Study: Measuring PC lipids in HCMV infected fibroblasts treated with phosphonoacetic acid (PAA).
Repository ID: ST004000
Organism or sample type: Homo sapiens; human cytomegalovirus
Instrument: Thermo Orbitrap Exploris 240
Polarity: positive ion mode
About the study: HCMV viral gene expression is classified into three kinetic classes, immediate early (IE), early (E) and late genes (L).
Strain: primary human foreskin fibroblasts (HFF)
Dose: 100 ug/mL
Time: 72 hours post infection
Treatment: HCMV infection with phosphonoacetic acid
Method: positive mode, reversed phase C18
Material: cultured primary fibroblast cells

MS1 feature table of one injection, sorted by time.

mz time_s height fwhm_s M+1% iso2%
355.070 1610 1.0e5 18 - -
612.182 1610 8.9e4 20 - -
356.352 1610 8.7e4 16 - -
519.334 1610 8.4e4 11 - -
494.384 1610 7.9e4 14 - -
251.047 1611 2.8e5 18 - -
236.173 1611 1.1e5 29 - -
226.200 1611 1.0e5 27 - -
394.353 1611 1.0e5 20 - -
464.292 1611 9.6e4 17 - -
541.450 1611 8.7e4 7 - -
554.176 1611 8.1e4 6 - -
258.180 1611 7.7e4 18 - -
438.379 1612 3.1e5 11 - -
424.363 1612 1.2e5 25 - -
584.473 1613 2.6e5 12 - -
313.274 1613 1.2e5 20 - -
420.332 1613 1.2e5 19 - -
431.392 1613 8.8e4 13 - -
297.219 1613 8.5e4 9 - -
371.101 1614 1.3e5 26 - -
850.510 1614 1.1e5 6 - -
497.381 1614 8.6e4 8 - -
201.204 1614 8.3e4 12 - -
730.568 1614 7.6e4 8 - -
219.174 1615 4.0e5 29 - -
540.447 1615 2.9e5 13 - -
452.394 1615 1.8e5 13 - -
628.499 1615 1.5e5 15 - -
269.247 1616 9.4e4 18 - -
600.468 1616 8.9e4 4 - -
496.420 1617 2.4e5 17 34 -
335.222 1617 1.1e5 16 - -
343.211 1617 1.1e5 25 - -
907.260 1618 7.8e4 21 - -
278.245 1619 6.1e5 19 - -
790.559 1619 1.0e5 13 - -
331.284 1619 8.7e4 7 - -
453.398 1619 8.2e4 9 - -
625.236 1619 8.0e4 9 - -
206.190 1619 7.1e4 13 - -
835.240 1620 9.7e4 70 - -
353.266 1621 4.7e5 13 - -
628.194 1621 3.3e5 4 33 -
906.260 1621 1.1e5 26 - -
284.267 1621 8.0e4 5 - -
203.143 1621 6.6e4 10 - -
511.519 1622 2.5e5 9 53 -
270.279 1622 1.5e5 13 - -
279.249 1622 1.4e5 18 - -
446.888 1622 1.2e5 12 - -
282.279 1622 1.1e5 24 - -
546.415 1622 9.8e4 14 - -
539.551 1623 1.7e5 8 - -
472.455 1623 1.6e5 10 - -
447.347 1624 1.4e5 10 - -
1026.630 1624 9.0e4 7 - -
321.315 1625 1.2e5 11 - -
624.236 1625 1.2e5 32 - -
310.310 1625 1.2e5 26 - -
406.329 1626 4.4e5 12 23 -
212.201 1626 3.5e5 77 - -
282.222 1626 3.1e5 24 - -
297.219 1626 1.2e5 12 - -
422.303 1626 7.8e4 8 - -
384.347 1627 6.7e5 11 23 -
471.452 1627 5.0e5 12 - -
443.421 1627 4.6e5 11 28 -
457.436 1627 2.6e5 9 - -
492.884 1627 2.0e5 36 - -
428.384 1627 1.4e5 9 - -
564.425 1627 1.2e5 10 - -
497.381 1627 1.1e5 11 - -
238.167 1627 8.9e4 10 - -
485.467 1628 6.5e5 11 35 -
878.578 1628 2.4e5 5 - -
294.939 1628 1.6e5 38 - -
345.300 1628 1.0e5 13 - -
283.263 1629 3.1e5 18 - -
560.871 1629 1.9e5 16 - -
217.107 1629 9.6e4 22 - -
702.213 1630 2.1e5 4 64 -
367.282 1630 1.0e5 8 - -
424.897 1631 2.4e5 35 - -
699.256 1631 1.1e5 14 - -
483.347 1632 2.4e5 12 - -
610.184 1632 1.9e5 17 - -
343.368 1633 1.2e5 12 - -
590.433 1633 1.1e5 5 - -
356.909 1634 1.6e5 39 - -
381.298 1635 5.5e5 11 19 -
906.573 1635 4.8e5 4 52 -
423.326 1635 1.7e5 15 - -
341.305 1635 1.5e5 12 - -
306.277 1635 7.1e5 12 18 -
567.582 1635 2.4e5 9 - -
363.253 1635 2.0e5 8 - -
248.025 1635 9.8e4 18 - -
385.416 1635 8.5e4 10 - -
296.215 1636 5.5e5 79 - -
685.204 1636 3.2e5 328 - -
696.554 1636 2.4e5 8 - -
303.225 1636 2.0e5 38 - -
520.399 1639 2.5e5 10 - -
834.239 1639 2.1e5 32 - -
544.436 1639 2.0e5 12 - -
216.196 1639 1.6e5 19 - -
236.173 1639 1.4e5 9 - -
214.217 1640 2.0e5 10 - -
362.926 1641 2.6e5 21 - -
546.415 1643 3.8e5 6 - -
764.574 1643 2.5e5 25 - -
490.389 1645 6.5e5 21 - -
394.293 1646 7.0e5 13 - -
425.446 1646 3.7e5 12 - -
532.399 1647 4.7e5 15 - -
422.326 1648 4.1e5 14 - -
493.424 1648 3.9e5 12 - -
1082.693 1648 3.5e5 4 - -
430.914 1648 3.4e5 70 - -
760.220 1648 3.4e5 356 - -
472.436 1649 4.6e5 17 - -
549.240 1649 3.7e5 15 - -
550.410 1649 2.4e5 21 - -
783.574 1650 5.2e5 12 - -
408.311 1650 3.5e5 9 - -
506.420 1650 3.0e5 16 - -
200.201 1651 4.1e5 43 - -
436.342 1652 7.1e5 12 - -
821.521 1652 6.9e5 8 - -
312.326 1652 6.7e5 12 - -
430.389 1652 5.0e5 12 - -
564.426 1652 4.2e5 17 - -
202.180 1652 4.2e5 13 - -
546.415 1652 4.1e5 6 - -
219.174 1652 2.4e5 21 - -
578.441 1653 4.8e5 15 - -
458.420 1653 3.8e5 9 - -
444.405 1653 2.8e5 9 - -
481.398 1654 4.6e5 17 - -
934.640 1655 3.4e5 3 - -
360.324 1656 2.7e5 7 - -
425.446 1657 2.5e5 12 - -
256.046 1657 1.8e5 25 - -
548.386 1658 2.8e5 7 - -
556.255 1658 2.7e5 11 - -
424.897 1658 1.9e5 31 - -
297.219 1658 9.7e4 16 - -
563.405 1659 1.3e5 6 - -
790.559 1659 1.1e5 15 - -
1171.748 1659 1.1e5 4 - -
765.578 1659 1.1e5 13 - -
405.300 1659 1.0e5 5 - -
279.093 1659 9.2e4 13 - -
367.263 1660 2.0e5 11 - -
439.462 1660 1.9e5 12 - -
356.909 1660 1.7e5 33 - -
507.424 1660 1.1e5 10 - -
282.222 1660 1.1e5 18 - -
566.888 1661 1.6e5 18 - -
362.926 1662 2.2e5 24 - -
228.232 1662 1.6e5 12 - -
654.313 1662 9.7e4 12 - -
453.478 1663 3.0e5 10 32 -
317.241 1663 2.1e5 28 - -
482.855 1663 7.9e4 14 - -
289.210 1663 7.6e4 18 - -
467.493 1664 3.8e5 8 29 -
520.436 1664 2.0e5 14 42 -
244.227 1664 8.1e4 23 - -
550.842 1664 6.4e4 13 - -
419.316 1665 3.0e5 15 44 -
702.863 1665 9.4e4 7 - -
274.274 1666 8.4e4 18 - -
278.245 1666 7.8e4 22 - -
424.329 1666 7.6e4 11 - -
728.561 1666 6.3e4 7 - -
338.284 1667 4.4e5 16 35 -
492.884 1667 1.8e5 28 - -
248.025 1667 8.6e4 21 - -
624.846 1668 7.0e4 9 - -
772.273 1668 6.4e4 21 - -
962.635 1669 4.4e5 6 53 22
288.922 1669 1.3e5 32 - -
983.564 1669 1.2e5 5 - -
1004.682 1669 1.2e5 7 92 -
1046.730 1669 1.1e5 5 - -
446.888 1669 9.5e4 18 - -
634.876 1670 7.7e4 13 - -
564.546 1671 7.7e4 6 - -
226.199 1671 6.5e4 19 - -
463.426 1674 1.2e5 18 - -
786.601 1675 9.2e4 7 - -
513.842 1695 1.4e5 4 - -
485.811 1695 6.2e4 4 - -
